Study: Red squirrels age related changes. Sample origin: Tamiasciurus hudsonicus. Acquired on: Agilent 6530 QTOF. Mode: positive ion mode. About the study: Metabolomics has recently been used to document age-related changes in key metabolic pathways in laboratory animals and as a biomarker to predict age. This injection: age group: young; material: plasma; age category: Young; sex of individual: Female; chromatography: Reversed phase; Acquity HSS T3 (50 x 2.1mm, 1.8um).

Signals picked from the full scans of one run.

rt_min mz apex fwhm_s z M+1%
25.66 687.554 2.7e3 4 - -
25.66 453.337 2.4e3 7 - -
25.66 318.954 2.2e3 6 - -
25.66 717.552 2.2e3 6 - -
25.67 881.757 1.2e4 9 1 63
25.67 684.204 5.7e3 4 - -
25.67 893.735 5.3e3 10 1 71
25.67 835.667 5.2e3 7 1 59
25.67 689.161 4.6e3 5 1 71
25.67 98.962 4.0e3 213 - -
25.67 185.113 3.4e3 5 - -
25.67 686.204 3.4e3 4 1 52
25.67 935.732 2.6e3 10 1 51
25.67 904.766 2.4e3 8 - -
25.67 683.575 2.4e3 10 - -
25.67 909.774 2.2e3 11 - -
25.67 930.764 8.0e3 10 1 93
25.67 927.745 5.5e3 10 - -
25.67 919.736 4.6e3 10 1 62
25.67 685.205 4.1e3 4 - -
25.67 689.569 3.7e3 7 - -
25.67 876.795 2.7e3 9 - -
25.67 167.069 2.7e3 7 - -
25.67 877.765 2.1e3 9 - -
25.67 304.943 2.1e3 7 - -
25.68 185.988 3.9e3 213 - -
25.70 818.608 7.0e3 6 1 62
25.70 754.572 4.5e3 6 1 49
25.70 785.650 3.9e3 7 - -
25.70 776.559 2.3e3 6 1 74
25.72 882.516 3.6e3 9 - -
25.72 929.542 5.8e3 8 1 76
25.72 879.582 3.6e3 8 - -
25.72 871.558 3.5e3 9 - -
25.72 435.786 2.3e3 7 - -
25.73 421.771 3.6e3 8 2 55
25.73 873.565 3.1e3 9 - -
25.73 964.530 3.0e3 10 1 78
25.73 802.608 2.2e3 9 1 70
25.74 816.576 6.4e3 6 2 77
25.74 890.542 4.8e3 8 1 56
25.74 838.625 3.0e3 4 - -
25.74 800.608 3.0e3 6 - -
25.74 800.095 3.0e3 5 1 29
25.74 802.599 2.2e3 6 2 95
25.75 807.591 1.1e4 5 2 93
25.75 878.582 6.6e3 8 - -
25.75 768.552 3.0e3 7 1 48
25.75 799.604 2.7e3 4 - -
25.75 841.581 2.4e3 8 2 92
25.75 826.575 2.2e3 7 1 57
25.76 339.184 6.5e3 7 1 23
25.76 746.571 5.7e3 6 1 54
25.76 872.566 5.6e3 8 - -
25.76 435.284 3.7e3 8 - -
25.76 405.793 3.2e3 6 - -
25.76 862.553 3.0e3 11 - -
25.76 818.074 2.7e3 6 1 48
25.76 792.617 2.2e3 9 - -
25.76 837.066 2.1e3 7 2 93
25.77 605.315 4.3e3 10 - -
25.77 863.570 2.8e3 7 - -
25.77 752.558 4.2e3 6 1 56
25.77 839.636 2.1e3 5 - -
25.78 730.575 9.0e3 6 1 49
25.78 911.536 2.4e3 17 - -
25.79 880.530 3.7e3 9 1 57
25.79 860.607 2.2e3 8 - -
25.80 883.520 2.3e3 7 - -
25.81 883.534 2.2e3 39 - -
25.82 833.651 4.2e3 6 1 60
25.82 144.066 2.5e3 9 - -
25.82 139.982 3.2e3 49 - -
25.83 685.559 6.2e3 18 - -
25.83 879.736 5.9e3 5 - -
25.83 689.565 3.6e3 11 - -
25.83 925.757 2.1e3 4 - -
25.84 483.441 3.3e3 5 1 39
25.84 290.928 3.2e3 54 - -
25.85 528.496 2.2e3 4 - -
25.86 686.562 3.5e3 16 - -
25.87 685.437 6.7e3 6 1 53
25.87 663.457 4.2e3 7 1 51
25.87 848.718 2.8e3 3 - -
25.87 736.550 2.4e3 6 - -
25.87 128.982 2.3e3 9 - -
25.87 908.769 2.7e3 49 1 81
25.87 167.066 2.7e3 12 - -
25.88 817.654 8.1e3 14 1 53
25.88 690.615 5.4e3 47 - -
25.89 847.682 4.8e3 23 - -
25.90 687.559 2.2e3 28 - -
25.91 798.649 2.5e3 27 - -
25.92 535.383 4.3e3 5 1 37
25.92 718.635 2.3e3 8 - -
25.92 304.945 2.2e3 10 - -
25.92 370.356 8.7e3 70 - -
25.92 760.602 3.2e3 11 - -
25.92 691.618 3.1e3 43 - -
25.93 773.650 6.7e3 8 1 61
